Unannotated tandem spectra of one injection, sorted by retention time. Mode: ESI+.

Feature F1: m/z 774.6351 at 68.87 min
strong (>30%): 184.1968 517.5416 546.3577 682.6791 756.7029 758.5740
medium (5-30%): 185.0794 461.2973 490.8293 495.7413 496.6076 501.6921 518.4385 523.7078 524.5728 547.1354 563.4948 574.8592 602.6285 613.8657 686.6428 690.5374 692.2667 718.9889 721.6229 732.5771 738.9565 740.0432 745.0039 755.8954

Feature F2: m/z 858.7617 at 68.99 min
strong (>30%): 184.0499 717.8748 841.8367
medium (5-30%): 186.0643 390.1830 413.0227 478.4099 485.4987 490.6701 492.2523 504.4268 518.6548 551.7001 573.2598 574.9432 576.4703 585.5966 599.6013 613.7792 640.7599 649.4003 663.6057 720.0243 739.7568 755.8822 756.6010 772.8484 795.2206 798.4363 800.4652 816.4875 823.8689 840.0339 840.8708 843.9606 849.3127

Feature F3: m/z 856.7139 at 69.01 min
strong (>30%): 183.9802
weak (<5%): 592.5734

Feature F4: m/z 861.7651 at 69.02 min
strong (>30%): 184.0731
medium (5-30%): 185.0768 186.0773
weak (<5%): 95.0860 131.0995 194.8860 290.7728 371.7908 728.6055

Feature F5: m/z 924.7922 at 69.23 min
strong (>30%): 602.6119 603.5470 907.8442
medium (5-30%): 492.4572 520.4204 546.5364 575.6386 576.5896 577.5454 601.6425 604.5073 605.6272 624.5433 625.5667 626.7010 627.6616 650.5652 651.6131 865.8121 889.9211 906.0472 907.0330
weak (<5%): 288.2209 305.9878 313.3313 340.3669 597.7052 600.6441 619.5510 769.7994 864.1311 864.9557 868.8849 908.7761

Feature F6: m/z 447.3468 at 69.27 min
strong (>30%): 141.1025 289.1214
medium (5-30%): 85.1192 99.1110 307.2128
weak (<5%): 148.9591

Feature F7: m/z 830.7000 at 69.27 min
strong (>30%): 183.9634
medium (5-30%): 573.6830 574.4994 577.8011 602.5596 794.2200 812.9559
weak (<5%): 546.1521 601.3402 704.7218 770.5179 799.2421 812.2285

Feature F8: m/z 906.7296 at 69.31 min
strong (>30%): 184.0809 622.5873 623.6387 624.7310 625.6315 847.7781 888.5931
medium (5-30%): 265.0885 283.2823 311.3164 340.3531 575.5569 597.4987 601.5356 602.9006 604.7740 626.7277 627.7946 649.7069 650.5722 709.6178 723.6343 724.7211 749.8372 775.4955 796.4503 809.7301 810.5874 819.8279 822.3445 843.3583 847.1678 848.7321 863.0165 869.0125 890.1713

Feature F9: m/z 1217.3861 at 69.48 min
strong (>30%): 671.7803 915.6401 1161.3802 1200.3391 1201.4703
medium (5-30%): 248.9294 294.9400 370.1526 372.8550 492.4536 628.4557 744.4750 763.6318 812.0673 822.6006 824.7053 905.8292 906.5125 919.0271 930.8627 939.5271 946.6495 965.4781 995.6876 1049.9620 1050.8547 1083.2886 1085.8665 1112.2953 1117.2081 1158.3009 1160.5426 1174.2988 1178.4218 1182.3838 1187.2267

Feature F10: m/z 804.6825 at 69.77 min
strong (>30%): 184.0019
medium (5-30%): 185.0390 186.1617 552.3077 646.6199 686.5446 744.4399 745.3369 786.8397 787.7449
weak (<5%): 549.5424 568.3514 593.3113 594.4775 663.6931 758.8767 762.3289

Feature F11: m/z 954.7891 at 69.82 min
strong (>30%): 574.5834 623.5941 625.5989 626.6001 649.4620 669.5281 671.5685 672.5649 673.5940 894.7693 895.7051 935.9697 936.8949
medium (5-30%): 464.4376 490.5536 492.5381 548.5266 549.6743 629.6433 645.6606 647.7653 650.7265 651.5315 670.7179 674.5146 675.6409 676.4803 698.7169 771.7388 815.9998 823.7516 868.8973 897.0701 898.1810 924.7661 937.7657

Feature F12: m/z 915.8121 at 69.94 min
strong (>30%): 184.0728 915.7997
medium (5-30%): 95.0861 120.8447 183.0894 185.0761 282.7825 577.4876 585.7790 633.5394 656.9363 659.5615 807.9764 842.0696 875.4957
weak (<5%): 96.1120 181.0161 181.8502 220.1336 256.0477 269.1085 275.0499 275.7585 283.9440 415.7713 539.7018 633.2963 815.1578

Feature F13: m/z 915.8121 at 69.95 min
strong (>30%): 633.6727 659.5963 897.3842
medium (5-30%): 351.3379 362.0946 387.4768 505.9915 574.5294 579.5078 583.7903 587.7104 603.7516 607.5085 615.6339 630.7067 631.7043 636.4908 651.4470 660.7259 661.7888 687.5825 693.6710 733.6309 760.6189 782.7048 807.6494 849.7896 855.6488 856.6700 857.9984 872.6893 873.8832 876.1351 877.6069 888.5581 898.0854

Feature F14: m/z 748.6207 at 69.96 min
strong (>30%): 184.0102
medium (5-30%): 184.9814
weak (<5%): 730.7024

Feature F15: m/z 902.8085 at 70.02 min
strong (>30%): 602.6653 603.6098 604.6025 605.6187 885.8378
medium (5-30%): 601.6899 843.7347 867.8563 884.8979
weak (<5%): 576.6610 577.7094 630.6099 631.6094 886.6744

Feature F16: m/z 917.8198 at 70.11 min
strong (>30%): 575.5847 577.5635 601.5008 603.6129 635.5685 636.5709 647.6519 661.4663 735.7256 857.9512 858.8470 859.8380 899.9324 900.8164
medium (5-30%): 381.0519 414.2158 585.6738 587.6201 592.7214 599.6497 605.6024 613.5325 615.5694 618.5492 623.5516 639.5942 648.5646 650.8115 662.6082 734.6595 782.5371 805.8175 807.6720 873.1296 899.1420 901.6798

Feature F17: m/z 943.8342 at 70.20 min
strong (>30%): 611.5773 639.6700 647.3884 661.6788 662.5723 673.6628 675.4940 884.8112 924.9716 925.9709
medium (5-30%): 393.4415 479.8747 520.3611 552.7085 561.2595 575.6723 589.7487 599.5153 601.5262 613.6215 637.6434 640.4445 663.6942 665.5415 676.6028 687.6647 689.8103 760.6515 761.7106 879.9182 881.9907 885.9507 896.5642 899.0779 909.1882 935.5824

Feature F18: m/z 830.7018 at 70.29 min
strong (>30%): 184.0122
weak (<5%): 577.4366 578.4215

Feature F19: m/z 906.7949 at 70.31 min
strong (>30%): 623.5874 624.5502 625.5641 626.5625
medium (5-30%): 184.0565 561.6031 562.4819 597.6985 598.5446 599.5632 600.5045 601.5981 602.5953 603.5918 605.6625 622.6033 627.5632 628.6447 649.7153 650.6040 651.6580 652.6185 889.6935 890.7797
weak (<5%): 563.3621 578.6345 579.5972

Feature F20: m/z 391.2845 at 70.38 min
strong (>30%): 113.0860 148.9910 279.1759 373.3559
medium (5-30%): 260.0585 261.1902 317.2215 345.2009 374.2714
weak (<5%): 167.0185 231.2856 237.2895 265.2497 294.3064 297.2851 303.3171 358.2339 372.3208 381.0805

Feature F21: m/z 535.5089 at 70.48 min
strong (>30%): 281.2549 307.3690
medium (5-30%): 123.0597 127.1525 135.0164 137.1385 149.0977 153.1829 163.1391 165.1924 169.1826 177.1311 179.1367 181.0779 183.2231 191.0987 205.2038 219.2376 223.1331 225.2519 237.2196 251.3067 255.1836 269.3129 285.1823 289.3031 295.3679 327.3707 461.4403 479.3269 517.6004 518.4923 527.0526 528.0034
weak (<5%): 436.3741 500.3851

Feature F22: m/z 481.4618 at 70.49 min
strong (>30%): 113.1343 127.1492 141.1714 169.1439 183.1788 225.2026 263.3156 281.3340 463.4579
medium (5-30%): 109.1347 153.0427 197.2065 201.2549 207.1581 213.2227 239.2885 277.2661 297.2354 307.2776 308.8251 421.4541 422.1652 423.1042 425.1255 427.0078 459.4511 464.3267
weak (<5%): 184.1434 231.2281 351.1903 398.2766 409.1402 432.4399 439.5230 477.1974 479.0185

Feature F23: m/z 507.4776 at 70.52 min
strong (>30%): 307.3449
medium (5-30%): 113.1129 121.1242 135.0620 137.1424 141.1489 142.1402 149.1464 151.1901 155.1767 163.1405 169.1508 179.1317 183.2064 191.2350 193.1973 205.2235 219.1788 233.2753 237.1664 247.2788 253.2445 261.2149 265.2519 279.2280 281.3334 330.2766 335.3352 363.3579 451.1844 471.3944 479.0507 489.3404
weak (<5%): 123.1643 321.4004 500.2877

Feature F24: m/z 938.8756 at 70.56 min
strong (>30%): 938.8727
weak (<5%): 311.3154 520.5791 569.0230 574.4021 605.5297 607.9744 608.5848 610.6715 630.7792 631.6965 655.6575 656.5502 659.5887 681.9159 807.7347 825.7590 853.7736 878.6263 879.9829 880.9108 883.0320 884.0098 899.8108 903.9589 908.0679 909.7941 919.7211 920.6528 921.8739 935.9902

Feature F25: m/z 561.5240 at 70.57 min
strong (>30%): 155.1138 163.1351 225.2713 245.2256 263.2420 281.3436 289.3124 307.3315 319.3483 321.3216 543.5810
medium (5-30%): 119.1486 121.1056 123.0545 125.1280 135.1332 137.1269 141.1685 149.1538 151.0665 169.1865 177.1996 179.1957 203.1823 205.0488 207.1274 237.2711 249.2900 251.2643 279.2693 301.3212 305.3533 325.6807 501.2410 542.8423 552.9341

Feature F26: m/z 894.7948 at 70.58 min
strong (>30%): 613.1793 614.7064 626.5839 638.5212 835.6868
medium (5-30%): 259.1323 287.2601 377.3899 437.1984 500.5375 543.3168 551.5837 563.6381 586.6670 598.6500 610.5691 612.2150 619.2505 623.5168 625.5236 634.4100 637.5213 640.6951 642.0133 642.9464 649.6985 683.6320 711.6268 730.8031 771.8391 838.2552 852.3842 861.5984 863.2778 876.8920 890.1288

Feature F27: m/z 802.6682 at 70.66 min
strong (>30%): 184.0097
medium (5-30%): 784.8870 793.2664
weak (<5%): 447.4709 569.2064 702.3774

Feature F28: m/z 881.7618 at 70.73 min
strong (>30%): 184.0730 881.7562
medium (5-30%): 577.5182 599.5002 603.5335 625.5157
weak (<5%): 95.0856 185.0766 265.2522

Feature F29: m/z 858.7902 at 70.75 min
strong (>30%): 418.2814 529.7362 600.4095 603.6359 607.1435 631.2839 851.3160
medium (5-30%): 414.1416 508.2296 573.5092 604.5587 840.0219 840.8158 841.9220 850.4956

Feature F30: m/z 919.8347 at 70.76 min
strong (>30%): 577.6567 603.6867 635.7723 663.6437 859.8406 860.6049 901.9930 903.0648
medium (5-30%): 281.2217 382.9393 492.3512 523.5286 551.4358 561.4777 575.4069 578.5759 588.6696 591.7119 599.5942 605.6255 609.5557 613.6401 625.7296 637.6730 638.6730 641.6571 647.7891 649.6530 667.4566 725.4453 736.7085 737.8069 800.2645 856.8518 861.7208 884.8282

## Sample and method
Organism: Homo sapiens
MS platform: LTQ Orbitrap Velos
Preparation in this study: MPLEx chloroform/methanol extraction of cell monolayers; lipid (organic) phase analysed by LC-MS/MS on an LTQ Orbitrap Velos, positive mode, C18 (HSST3) column.
Treatment: pandemic H1N1 influenza virus (Cal04)
Method: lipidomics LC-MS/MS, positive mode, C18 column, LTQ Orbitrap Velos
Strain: Calu-3
Time: 7 h
Extract: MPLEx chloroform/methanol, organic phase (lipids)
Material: cultured lung cells, lipid extract
Study: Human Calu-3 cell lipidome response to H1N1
